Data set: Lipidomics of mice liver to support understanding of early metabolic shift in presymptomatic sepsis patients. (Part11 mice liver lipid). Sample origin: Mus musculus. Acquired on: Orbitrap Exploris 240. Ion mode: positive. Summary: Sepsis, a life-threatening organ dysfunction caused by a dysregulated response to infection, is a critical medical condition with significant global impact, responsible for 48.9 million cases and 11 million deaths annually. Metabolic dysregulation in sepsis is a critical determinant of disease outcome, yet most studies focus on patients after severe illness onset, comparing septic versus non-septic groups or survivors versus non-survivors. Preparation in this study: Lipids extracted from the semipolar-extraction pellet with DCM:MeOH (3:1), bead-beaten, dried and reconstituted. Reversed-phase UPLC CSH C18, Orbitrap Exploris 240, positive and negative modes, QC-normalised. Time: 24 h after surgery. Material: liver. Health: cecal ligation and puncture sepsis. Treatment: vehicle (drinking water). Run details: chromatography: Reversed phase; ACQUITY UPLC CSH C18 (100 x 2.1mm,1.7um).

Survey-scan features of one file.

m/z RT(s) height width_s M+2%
243.183 33 1.1e7 3 -
485.359 33 7.2e6 3 4
384.772 33 6.3e6 3 -
202.180 34 1.9e7 3 -
316.212 35 3.9e7 3 -
300.217 35 3.9e6 3 -
279.116 35 2.2e7 2 -
599.390 35 1.3e7 3 -
230.175 35 2.7e6 4 -
300.700 35 2.2e6 3 -
221.111 36 4.4e8 3 5
203.086 37 9.4e6 4 -
513.354 37 3.0e6 3 -
238.099 37 1.6e9 3 33
207.057 37 7.3e7 3 30
220.089 37 4.6e7 3 33
202.078 37 4.0e7 3 -
240.113 37 4.0e6 3 -
441.788 37 3.6e6 3 -
241.093 37 3.0e6 2 -
227.449 37 2.5e6 5 -
239.097 38 5.6e6 4 -
226.081 38 3.3e6 3 -
430.244 38 1.1e7 3 -
224.084 38 8.3e6 3 -
375.210 39 2.5e6 3 -
344.207 40 3.0e6 3 -
713.421 41 4.3e6 4 12
205.079 42 5.0e7 3 5
471.073 42 4.2e6 3 -
267.001 42 3.4e6 3 -
473.071 42 2.5e6 3 -
449.349 43 2.0e7 3 -
393.286 43 1.1e7 3 -
376.259 43 7.3e6 3 -
415.211 44 4.4e8 3 4
488.301 44 2.1e8 3 6
460.269 44 1.5e8 4 5
432.238 44 1.5e8 3 4
474.285 44 3.9e7 3 5
453.167 44 1.5e7 3 7
202.078 44 1.4e7 3 -
846.442 44 1.3e7 2 -
281.138 44 1.0e7 3 -
437.193 44 9.1e6 4 -
652.304 44 8.8e6 3 32
295.118 44 5.9e6 3 -
397.201 44 5.7e6 3 -
502.316 44 3.6e6 3 -
203.086 44 2.8e6 3 -
446.254 44 2.6e6 4 -
299.121 44 2.2e6 3 -
458.254 45 1.1e7 3 -
516.332 45 2.5e6 3 -
250.119 46 8.0e6 3 -
245.111 52 2.3e6 3 4
223.064 52 2.2e6 3 -
568.340 59 5.5e7 4 7
526.293 61 1.3e7 4 6
544.340 62 3.0e7 4 6
520.340 64 1.3e8 3 5
297.082 64 1.5e7 3 -
223.064 64 1.0e7 3 -
389.112 64 8.6e6 3 21
434.170 64 7.4e6 3 20
299.062 64 5.9e6 3 -
371.101 64 4.6e6 3 18
542.322 64 3.8e6 3 -
298.082 64 3.2e6 3 -
411.094 64 3.1e6 3 21
202.078 64 2.7e6 3 -
427.068 64 2.7e6 3 30
570.355 64 2.5e6 3 6
299.078 64 2.3e6 3 -
502.293 65 6.3e6 3 6
478.293 67 3.0e6 3 -
424.342 67 2.4e6 3 6
356.389 73 2.8e6 3 3
309.242 79 5.8e6 6 -
496.340 81 9.3e7 4 5
518.322 81 2.2e6 3 -
529.399 84 9.5e6 4 5
463.131 85 6.6e7 3 24
508.188 85 4.0e7 3 25
371.101 85 3.1e7 3 18
297.082 85 2.6e7 3 -
445.120 85 2.4e7 3 24
223.064 85 2.0e7 3 -
480.157 85 1.4e7 3 27
522.355 85 1.1e7 5 5
299.062 85 9.9e6 3 -
454.293 85 8.1e6 3 6
298.082 85 5.1e6 3 -
202.078 85 4.0e6 3 -
522.204 85 3.4e6 3 24
355.070 85 3.2e6 3 20
299.078 85 3.1e6 3 -
224.063 85 2.8e6 3 -
281.051 85 2.8e6 3 12
225.061 85 2.3e6 3 -
485.113 85 7.3e6 4 26
501.087 85 6.0e6 4 33
604.363 85 4.5e6 3 8
531.274 86 2.2e6 4 11
480.309 89 3.5e6 4 4
524.371 114 3.5e7 5 6
269.226 118 3.4e6 3 -
286.229 118 2.7e6 4 -
575.105 120 5.5e6 3 40
559.131 120 3.8e6 3 31
568.191 120 2.2e6 4 40
554.176 120 2.0e8 4 33
371.101 120 1.5e8 4 18
582.207 120 4.6e7 4 37
537.149 120 4.6e7 4 34
519.139 120 1.5e7 4 37
482.324 120 1.2e7 5 5
355.070 120 1.1e7 4 20
223.064 120 6.6e6 4 -
596.223 120 6.3e6 4 47
445.120 120 2.4e6 4 22
315.093 120 2.2e6 4 -
202.078 121 7.5e6 4 -
284.331 122 3.9e6 4 -
686.574 129 9.6e6 5 10
353.266 129 8.6e6 3 3
745.514 129 5.1e6 3 11
685.577 129 2.2e6 5 -
691.530 130 8.4e6 5 10
415.237 130 4.2e6 5 3
717.545 130 3.4e6 5 12
707.503 130 2.3e6 5 14
712.590 130 2.2e6 4 -
371.101 133 6.3e6 5 19
440.410 135 5.3e7 4 5
656.226 174 3.1e7 5 44
611.168 174 1.9e7 4 42
628.194 175 4.2e8 4 42
371.101 175 3.4e7 4 18
223.064 175 2.3e7 4 -
202.078 175 1.8e7 3 -
445.120 175 1.3e7 4 26
593.158 175 1.1e7 4 38
649.124 175 8.2e6 4 38
355.070 175 5.4e6 5 21
633.150 175 4.7e6 4 35
670.242 175 4.5e6 5 52
203.086 175 3.8e6 3 -
224.063 175 3.6e6 4 -
389.112 175 3.3e6 4 -
225.060 175 2.6e6 4 -
381.298 188 1.9e7 3 3
742.637 188 8.2e6 5 12
801.576 188 6.2e6 3 17
443.268 188 4.6e6 5 4
763.566 188 2.7e6 5 15
739.606 188 2.5e6 3 -
747.592 189 1.2e7 5 11
746.595 189 2.9e6 5 -
445.120 193 1.2e7 4 24
522.204 193 1.1e7 4 25
554.176 195 2.9e6 4 33
468.441 196 2.7e7 4 6
393.298 199 5.2e6 3 3
371.316 199 2.3e7 3 3
259.190 199 3.4e6 3 -
371.101 205 3.1e6 4 16
478.178 205 2.8e6 4 25
723.588 206 2.3e6 3 13
362.298 206 2.2e6 3 -
538.145 214 1.4e7 4 32
521.118 214 1.1e7 4 32
532.391 221 7.4e6 4 7
504.360 221 3.3e6 3 6
459.302 221 2.6e6 4 5
476.329 221 2.5e6 4 -
540.426 223 7.1e6 4 -
702.213 224 6.4e8 4 50
730.245 224 3.7e7 5 50
758.276 224 9.2e6 4 54
723.142 224 7.9e6 5 53
744.261 224 7.3e6 4 53
371.101 224 6.2e6 3 14
707.169 224 4.4e6 5 44
223.064 224 3.5e6 3 -
355.070 224 2.3e6 4 -
429.089 224 2.2e6 3 -
202.078 225 1.8e7 3 -
445.120 225 8.9e6 3 22
667.177 225 8.8e6 4 44
685.187 225 6.9e6 4 50
203.086 225 4.9e6 3 -
315.093 225 2.9e6 4 -
463.130 225 2.3e6 3 -
593.158 225 5.3e6 4 35
628.194 225 2.4e6 5 -
338.342 235 2.6e6 5 3
667.177 247 3.0e6 4 48
704.213 247 2.2e6 5 20
596.223 249 2.7e7 4 38
